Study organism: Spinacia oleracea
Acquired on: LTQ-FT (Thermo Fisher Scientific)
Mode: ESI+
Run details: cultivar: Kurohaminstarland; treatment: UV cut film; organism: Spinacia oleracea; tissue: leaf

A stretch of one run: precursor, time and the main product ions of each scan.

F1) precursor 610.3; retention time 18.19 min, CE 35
448.2 999 | 397.2 974 | 398.2 256 | 577.2 221 | 449.2 190 | 195.2 173 | 365.2 128 | 368.1 115 | 436.2 112 | 236.2 88 | 578.2 87 | 366.2 46 | 592.2 30 | 336.2 29 | 174.2 28 | 224.2 28 | 437.1 27 | 434.2 26 | 591.2 25 | 348.3 23 | 413.3 20

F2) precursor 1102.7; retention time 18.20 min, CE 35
666.3 999 | 665.3 868 | 1084.5 451 | 1044.4 316 | 648.2 272 | 647.2 226 | 485.4 197 | 486.2 174 | 608.2 110 | 892.5 106 | 339.4 97 | 893.4 86 | 607.3 81 | 971.2 74 | 989.5 72 | 745.7 63 | 1043.5 54 | 504.4 54 | 835.3 50 | 746.6 48 | 874.1 44 | 1083.4 42 | 367.4 42 | 633.3 42 | 487.2 41 | 875.3 38 | 391.3 36 | 392.2 36 | 515.2 36 | 514.0 34 | 731.3 34 | 357.5 29 | 537.1 27 | 988.7 26 | 340.2 26 | 598.8 25

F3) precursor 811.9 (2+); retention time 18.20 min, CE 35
736.9 999 | 680.3 497 | 681.0 207 | 788.6 177 | 723.0 174 | 1165.5 170 | 666.3 148 | 1222.5 93 | 1166.5 88 | 793.6 83 | 1164.5 75 | 737.9 73 | 667.0 71 | 1066.4 70 | 1223.4 48 | 728.0 46 | 995.4 36 | 1065.3 35 | 1221.4 30 | 1067.4 28 | 308.3 28 | 994.4 26 | 789.5 21 | 794.4 20

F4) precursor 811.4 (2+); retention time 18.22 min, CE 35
736.6 999 | 680.1 695 | 1164.4 185 | 1165.5 162 | 723.0 154 | 666.4 154 | 737.5 151 | 788.0 121 | 665.8 114 | 1221.4 107 | 680.9 105 | 1065.4 99 | 722.3 98 | 1222.5 97 | 793.1 86 | 1066.4 61 | 727.8 60 | 1166.4 47 | 994.3 44 | 794.0 40 | 1223.5 39 | 308.2 39 | 788.9 33 | 671.3 33 | 728.5 30 | 995.6 29 | 421.2 23 | 538.2 23 | 533.4 22 | 780.3 21

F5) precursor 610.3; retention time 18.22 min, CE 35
448.2 999 | 397.1 947 | 398.2 290 | 449.2 275 | 577.2 237 | 195.2 179 | 436.2 136 | 365.2 134 | 368.2 118 | 578.2 110 | 236.2 105 | 366.4 61 | 174.1 48 | 224.2 41 | 437.3 35 | 434.2 32 | 354.2 22 | 369.2 22 | 380.1 21 | 592.2 20 | 192.2 20 | 348.2 20

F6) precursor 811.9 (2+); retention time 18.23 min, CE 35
737.1 999 | 680.2 560 | 680.9 326 | 666.4 285 | 736.5 251 | 1165.5 191 | 789.0 147 | 722.7 139 | 788.3 132 | 1222.5 129 | 737.9 110 | 1166.4 109 | 1164.6 108 | 1066.4 103 | 723.4 102 | 728.2 85 | 793.6 79 | 1223.5 76 | 995.4 58 | 1065.3 52 | 1221.4 46 | 667.5 44 | 794.5 39 | 308.2 38 | 1067.4 35 | 1167.5 35 | 994.3 26 | 672.0 24 | 724.1 23 | 1137.6 23 | 671.2 21 | 996.4 20

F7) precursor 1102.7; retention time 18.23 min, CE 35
666.2 999 | 665.2 715 | 1084.4 487 | 648.3 303 | 1044.3 268 | 647.2 218 | 486.3 173 | 485.1 169 | 607.3 85 | 891.6 83 | 608.4 81 | 893.3 75 | 971.1 72 | 989.4 67 | 339.1 60 | 746.1 56 | 487.2 48 | 745.2 47 | 536.0 46 | 514.3 45 | 834.3 45 | 515.4 41 | 391.3 40 | 1043.4 39 | 633.4 34 | 651.4 33 | 892.4 33 | 456.0 32 | 358.2 32 | 505.3 31 | 373.2 30 | 340.1 29 | 1081.1 29 | 1073.8 27 | 372.3 25 | 632.0 24

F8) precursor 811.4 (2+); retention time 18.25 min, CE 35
680.1 999 | 737.0 954 | 736.3 662 | 1164.5 302 | 666.5 234 | 722.5 210 | 1165.5 210 | 788.5 200 | 680.9 184 | 665.8 182 | 1221.5 127 | 1065.4 100 | 793.1 99 | 1222.5 97 | 787.8 93 | 1066.4 85 | 1166.5 79 | 794.1 71 | 994.3 68 | 728.0 55 | 308.2 48 | 723.4 46 | 995.4 40 | 727.3 37 | 780.5 29 | 456.1 29 | 672.0 27 | 439.2 25 | 1223.4 24 | 1067.4 23 | 657.5 23 | 421.3 23 | 671.2 22 | 728.8 22 | 509.3 22 | 1137.3 20

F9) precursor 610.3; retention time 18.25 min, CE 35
448.1 999 | 397.2 950 | 398.2 249 | 577.2 234 | 449.2 218 | 195.2 166 | 365.2 138 | 436.1 134 | 368.1 116 | 236.2 87 | 578.2 79 | 366.3 50 | 174.2 37 | 592.1 35 | 434.2 28 | 224.2 28 | 336.2 28 | 591.2 27 | 437.2 25 | 369.3 23

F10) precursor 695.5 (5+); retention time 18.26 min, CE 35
670.0 999 | 680.8 131 | 666.5 114 | 671.3 84 | 711.0 81 | 738.8 76 | 739.4 67 | 794.7 66 | 530.7 51 | 714.1 45 | 795.5 45 | 673.5 44 | 801.1 40 | 574.5 38 | 858.0 37 | 563.0 34 | 814.8 33 | 663.1 32 | 885.7 29 | 655.2 28 | 474.4 25 | 879.6 23 | 928.8 22 | 837.2 21 | 586.6 21 | 642.6 21 | 808.9 20

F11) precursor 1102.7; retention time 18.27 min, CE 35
666.2 999 | 665.1 585 | 1084.4 330 | 1044.2 271 | 648.3 198 | 486.3 159 | 647.2 147 | 485.3 133 | 607.3 88 | 608.3 77 | 893.3 70 | 339.1 69 | 989.3 63 | 746.3 53 | 633.3 51 | 487.3 48 | 835.3 44 | 340.3 39 | 892.5 38 | 891.4 32 | 391.3 31 | 504.3 31 | 515.2 30 | 713.3 27 | 514.3 27 | 1074.4 27 | 537.1 26 | 505.4 25 | 747.4 24 | 536.2 23 | 875.3 23 | 745.2 21 | 638.4 21 | 731.3 20

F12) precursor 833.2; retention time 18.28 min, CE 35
347.1 999 | 509.1 367 | 670.9 194 | 332.1 147 | 508.4 37 | 331.1 25

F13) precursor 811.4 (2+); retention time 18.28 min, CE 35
736.5 999 | 680.0 684 | 666.0 205 | 737.4 199 | 788.1 196 | 1164.4 190 | 722.6 180 | 1165.5 135 | 1221.5 111 | 1065.4 96 | 680.9 92 | 1222.5 91 | 793.5 85 | 1066.5 62 | 994.2 50 | 308.2 44 | 727.6 38 | 1166.5 33 | 723.5 33 | 728.4 28 | 995.4 28 | 1223.5 27 | 666.9 26 | 439.3 25 | 788.9 24 | 456.2 23 | 792.7 22 | 671.1 20

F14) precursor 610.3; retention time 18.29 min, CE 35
448.2 999 | 397.2 929 | 398.2 268 | 577.2 236 | 449.2 214 | 195.1 162 | 365.2 138 | 436.0 137 | 368.1 117 | 236.2 96 | 578.2 76 | 366.2 39 | 174.2 34 | 224.2 32 | 192.2 30 | 369.1 29 | 434.2 27 | 348.2 25 | 592.3 25 | 591.2 21 | 437.2 21

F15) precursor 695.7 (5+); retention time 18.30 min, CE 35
670.0 999 | 666.6 108 | 680.9 98 | 711.1 93 | 671.1 91 | 738.9 85 | 530.6 73 | 794.8 56 | 885.4 49 | 795.4 41 | 574.4 36 | 714.2 36 | 662.9 30 | 858.0 30 | 647.3 29 | 815.3 26 | 712.0 26 | 814.7 25 | 642.6 25 | 801.2 24 | 784.5 24 | 879.0 24

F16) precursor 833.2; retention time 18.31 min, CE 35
347.0 999 | 509.0 390 | 670.8 184 | 332.1 104

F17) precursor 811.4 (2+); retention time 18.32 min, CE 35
736.5 999 | 680.0 801 | 666.1 255 | 1164.4 212 | 722.6 198 | 737.5 179 | 1165.5 162 | 788.1 158 | 1221.5 117 | 1065.4 109 | 681.0 108 | 793.5 95 | 1222.5 80 | 727.6 68 | 1066.4 66 | 994.4 44 | 1166.6 43 | 308.2 42 | 667.0 41 | 788.9 41 | 1223.5 37 | 723.5 34 | 671.4 33 | 792.7 31 | 728.4 29 | 456.2 25 | 538.2 25 | 995.3 24 | 421.2 22

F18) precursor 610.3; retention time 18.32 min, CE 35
397.2 999 | 448.2 867 | 449.2 245 | 398.3 243 | 577.2 217 | 195.1 169 | 436.1 134 | 365.2 131 | 368.1 112 | 236.2 81 | 578.2 80 | 366.2 40 | 224.2 35 | 592.2 30 | 437.2 29 | 369.1 28 | 174.1 26 | 434.2 25 | 413.2 23

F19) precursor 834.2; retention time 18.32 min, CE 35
347.1 999 | 508.9 343 | 348.2 339 | 509.9 255 | 332.2 204 | 670.8 179 | 671.9 103 | 331.1 36 | 333.0 36 | 752.1 34 | 802.3 31

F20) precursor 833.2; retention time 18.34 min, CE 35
347.1 999 | 509.1 331 | 671.0 151 | 332.2 117 | 331.2 20

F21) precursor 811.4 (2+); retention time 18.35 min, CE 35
736.5 999 | 680.0 663 | 1164.4 207 | 666.0 202 | 737.4 197 | 1165.4 190 | 788.1 181 | 722.6 172 | 1221.4 119 | 680.9 116 | 1065.4 96 | 1222.5 82 | 793.1 74 | 727.6 63 | 1066.4 59 | 1166.5 49 | 666.8 46 | 994.3 43 | 789.0 43 | 995.4 40 | 308.2 38 | 793.9 37 | 723.4 35 | 671.1 34 | 728.5 27 | 1223.4 22 | 538.3 21

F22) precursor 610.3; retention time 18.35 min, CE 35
448.1 999 | 397.2 990 | 449.2 225 | 577.2 222 | 398.2 218 | 195.1 187 | 365.3 137 | 436.1 132 | 368.2 118 | 236.2 99 | 578.2 96 | 366.3 52 | 174.2 36 | 592.2 31 | 434.3 29 | 224.3 26 | 437.2 25 | 192.2 24 | 380.2 24 | 591.2 22

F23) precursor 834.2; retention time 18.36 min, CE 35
347.2 999 | 348.2 856 | 671.9 439 | 508.9 406 | 510.0 325 | 752.4 286 | 332.2 181 | 802.8 128 | 696.0 115 | 809.9 96 | 682.0 86 | 811.0 80 | 812.6 68 | 333.0 59 | 720.8 59 | 751.4 55 | 782.3 44 | 793.9 38 | 771.9 37 | 640.8 36 | 408.3 35 | 396.6 33 | 308.0 32 | 788.6 32 | 817.0 31 | 431.1 29 | 269.1 28 | 736.1 27 | 735.3 26 | 798.4 23 | 688.3 23 | 815.1 22 | 781.0 22 | 738.2 21 | 759.3 21 | 295.0 21

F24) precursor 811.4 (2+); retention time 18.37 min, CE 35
736.6 999 | 680.5 437 | 679.8 370 | 1164.5 185 | 666.4 181 | 722.6 166 | 737.4 152 | 1165.5 146 | 788.1 129 | 1222.5 104 | 665.8 94 | 1221.4 91 | 1065.4 89 | 793.0 72 | 727.7 68 | 1066.4 56 | 723.4 47 | 994.3 46 | 1166.5 46 | 789.0 35 | 728.5 34 | 671.4 33 | 308.2 32 | 793.8 29 | 780.2 28 | 1223.5 28 | 995.4 27 | 681.5 24 | 1067.5 23

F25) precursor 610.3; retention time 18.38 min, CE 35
448.2 999 | 397.2 979 | 577.2 247 | 449.3 224 | 398.2 211 | 195.2 161 | 436.1 129 | 365.2 127 | 368.2 110 | 578.2 92 | 236.2 91 | 366.2 52 | 592.2 35 | 434.2 33 | 174.2 31 | 224.2 27 | 437.2 26 | 348.2 25 | 591.2 24 | 192.2 22 | 336.2 21 | 404.3 20

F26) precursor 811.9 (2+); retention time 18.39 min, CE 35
736.7 999 | 680.2 692 | 737.4 485 | 680.9 345 | 1165.5 306 | 788.5 247 | 666.2 227 | 722.8 175 | 1222.5 160 | 793.8 156 | 723.7 137 | 1166.5 124 | 728.1 112 | 738.0 104 | 667.0 102 | 1164.5 95 | 1066.4 93 | 1223.5 73 | 1221.5 61 | 1065.4 56 | 1067.4 51 | 995.4 48 | 308.1 35 | 994.4 29 | 789.5 28 | 729.0 25 | 671.5 25 | 1167.4 23 | 1359.5 21 | 538.2 20

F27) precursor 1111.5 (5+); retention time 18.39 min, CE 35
1361.0 999 | 1444.8 758 | 1445.7 410 | 1478.0 368 | 1360.3 304 | 1356.7 264 | 1083.4 260 | 1318.2 208 | 1353.9 150 | 1439.9 133 | 1898.2 128 | 1079.8 123 | 1439.0 118 | 1966.5 110 | 1306.8 103 | 1898.9 99 | 1478.8 93 | 1008.4 90 | 612.3 89 | 1311.9 82 | 1336.6 77 | 1471.9 76 | 505.0 74 | 754.6 74 | 1862.2 72 | 1351.8 68 | 1073.5 67 | 1555.1 65 | 1342.9 64 | 1328.7 62 | 1897.5 61 | 1262.0 61 | 1967.4 61 | 1293.4 61 | 1303.9 61 | 1854.4 60

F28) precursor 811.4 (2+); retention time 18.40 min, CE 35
736.5 999 | 680.0 628 | 666.0 240 | 1164.4 190 | 788.1 160 | 1165.4 137 | 737.5 134 | 680.9 122 | 723.0 118 | 1065.4 98 | 1221.4 88 | 722.3 86 | 1222.4 82 | 793.2 68 | 1066.4 54 | 727.7 47 | 994.3 45 | 793.9 39 | 667.0 38 | 995.4 34 | 728.5 31 | 788.9 29 | 308.2 28 | 1166.4 27 | 1223.5 26 | 1358.5 23

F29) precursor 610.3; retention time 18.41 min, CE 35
448.1 999 | 397.2 960 | 398.2 252 | 449.1 239 | 577.2 215 | 195.1 178 | 365.2 156 | 436.1 115 | 368.1 111 | 578.2 98 | 236.1 93 | 366.2 58 | 437.2 40 | 434.2 30 | 174.2 30 | 592.2 29 | 591.1 29 | 336.2 23 | 224.2 23 | 369.2 21 | 348.2 20

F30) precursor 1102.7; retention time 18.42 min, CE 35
666.3 999 | 665.2 644 | 1084.5 508 | 1044.3 290 | 648.2 239 | 486.3 231 | 485.3 205 | 647.4 161 | 487.2 108 | 339.1 81 | 608.4 79 | 891.9 79 | 893.4 70 | 633.3 61 | 340.1 59 | 971.5 57 | 620.0 56 | 860.4 52 | 607.5 52 | 391.2 52 | 373.2 45 | 892.7 44 | 632.3 41 | 536.3 40 | 834.3 39 | 505.3 34 | 835.2 32 | 989.3 31 | 746.4 27 | 392.0 25 | 876.5 25 | 970.7 25 | 1023.1 24 | 599.3 23 | 874.8 22 | 455.9 22

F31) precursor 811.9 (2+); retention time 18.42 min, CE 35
737.0 999 | 680.2 442 | 680.9 244 | 1165.5 175 | 666.3 163 | 723.0 137 | 788.5 134 | 738.0 111 | 1164.6 85 | 1222.4 84 | 1166.5 78 | 667.0 78 | 1066.4 60 | 793.7 50 | 1223.4 50 | 995.3 43 | 1221.4 39 | 1065.4 38 | 728.5 37 | 794.5 37 | 308.2 36 | 1067.4 36 | 727.8 34 | 682.3 23 | 722.3 22

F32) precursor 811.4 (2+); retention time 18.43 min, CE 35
736.5 999 | 680.0 685 | 1164.4 209 | 737.5 190 | 722.6 185 | 788.0 167 | 666.5 154 | 1165.4 139 | 680.9 125 | 665.8 119 | 1221.5 93 | 1065.4 79 | 1222.4 77 | 1066.5 71 | 727.7 71 | 793.1 58 | 794.0 55 | 994.3 50 | 1166.4 47 | 788.9 40 | 308.2 35 | 1223.5 34 | 728.7 30 | 995.4 29 | 723.5 28 | 671.2 25 | 682.3 22

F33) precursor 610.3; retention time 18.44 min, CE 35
397.2 999 | 448.2 972 | 577.2 251 | 398.2 222 | 449.2 206 | 195.1 174 | 365.2 139 | 436.0 133 | 368.2 99 | 236.2 99 | 578.3 82 | 366.3 53 | 174.1 31 | 224.2 30 | 592.3 29 | 437.2 28 | 348.2 23 | 591.3 22 | 336.2 22 | 369.2 22 | 560.3 22 | 434.2 22

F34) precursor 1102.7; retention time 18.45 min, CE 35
666.3 999 | 665.2 742 | 1084.4 394 | 648.3 294 | 1044.4 202 | 647.2 180 | 486.3 164 | 485.3 114 | 892.4 98 | 608.4 79 | 487.2 79 | 339.3 65 | 893.4 56 | 860.4 56 | 989.5 54 | 745.2 53 | 971.5 48 | 638.3 48 | 1074.5 47 | 607.1 47 | 537.1 40 | 515.3 39 | 874.3 38 | 875.2 35 | 988.7 31 | 633.1 25 | 876.3 23 | 340.2 23 | 599.4 21 | 357.1 21 | 503.8 21

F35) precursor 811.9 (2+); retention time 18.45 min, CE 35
736.7 999 | 737.5 805 | 680.2 766 | 681.0 533 | 1165.5 298 | 788.6 287 | 666.2 231 | 722.8 216 | 1166.5 182 | 667.0 173 | 794.0 161 | 1164.4 155 | 1222.4 149 | 1066.4 125 | 723.6 125 | 728.4 105 | 1223.4 100 | 1065.3 76 | 793.3 76 | 1067.4 71 | 995.4 65 | 1221.5 57 | 308.2 51 | 789.5 44 | 994.4 42 | 727.7 39 | 1167.5 38 | 1224.4 33 | 421.2 30 | 439.2 30 | 671.1 28 | 1137.5 25 | 1359.6 25 | 996.5 25 | 658.7 24 | 780.2 22

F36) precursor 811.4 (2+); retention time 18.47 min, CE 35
736.5 999 | 680.5 411 | 679.9 383 | 666.0 286 | 737.4 259 | 722.6 200 | 1165.4 192 | 1164.5 183 | 788.1 180 | 793.2 107 | 1221.5 100 | 1222.5 100 | 1065.3 94 | 1066.4 79 | 727.6 57 | 995.4 46 | 994.3 44 | 723.4 43 | 1223.5 40 | 681.4 39 | 671.2 38 | 1166.6 38 | 439.1 34 | 788.8 34 | 421.3 31 | 793.9 31 | 728.3 30 | 667.0 30 | 308.3 28 | 538.2 26 | 1136.5 23 | 456.1 21

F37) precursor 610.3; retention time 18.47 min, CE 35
448.2 999 | 397.2 978 | 577.2 237 | 398.3 231 | 449.1 209 | 195.1 179 | 436.0 149 | 365.2 126 | 368.2 119 | 578.2 95 | 236.2 83 | 366.2 56 | 174.2 32 | 592.3 31 | 224.1 30 | 434.3 28 | 591.2 26 | 336.2 24 | 437.2 24 | 348.3 23 | 192.2 21 | 369.3 21

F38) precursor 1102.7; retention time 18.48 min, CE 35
666.3 999 | 665.2 781 | 1084.5 404 | 1044.4 346 | 648.3 274 | 486.1 199 | 647.3 197 | 485.3 155 | 487.3 131 | 892.5 122 | 339.2 119 | 893.5 117 | 608.3 99 | 1043.7 81 | 607.2 69 | 598.3 68 | 514.2 55 | 391.1 54 | 633.5 53 | 971.4 52 | 1074.4 46 | 357.3 39 | 834.5 39 | 504.2 35 | 619.3 35 | 536.1 32 | 860.2 31 | 340.3 28 | 875.5 26 | 392.3 24 | 1081.6 21 | 874.3 21 | 632.4 21 | 835.3 21 | 620.2 20

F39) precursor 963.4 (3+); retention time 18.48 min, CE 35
945.9 999 | 943.2 837 | 948.4 823 | 933.1 639 | 946.7 576 | 927.5 488 | 942.3 404 | 936.9 347 | 903.1 327 | 940.7 319 | 932.5 288 | 1354.3 285 | 926.8 254 | 923.9 250 | 1355.0 250 | 939.6 226 | 920.2 204 | 897.4 202 | 921.1 192 | 903.9 168 | 1346.2 158 | 874.0 151 | 898.3 149 | 934.0 145 | 929.3 142 | 909.0 138 | 938.6 125 | 1317.0 123 | 890.0 122 | 921.9 121 | 917.6 115 | 1363.3 115 | 1355.9 112 | 879.2 111 | 910.1 109 | 1379.5 101

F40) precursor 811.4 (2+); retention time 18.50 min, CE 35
736.5 999 | 680.0 650 | 666.1 229 | 1164.4 207 | 722.6 194 | 680.9 161 | 788.1 158 | 1165.5 154 | 737.4 135 | 1221.4 111 | 1065.4 83 | 1222.5 82 | 1066.4 66 | 793.1 66 | 727.7 56 | 666.9 52 | 794.0 47 | 994.4 42 | 723.5 32 | 1166.5 28 | 308.3 28 | 789.0 28 | 1223.4 26 | 995.5 23 | 728.5 21 | 555.3 20 | 671.2 20
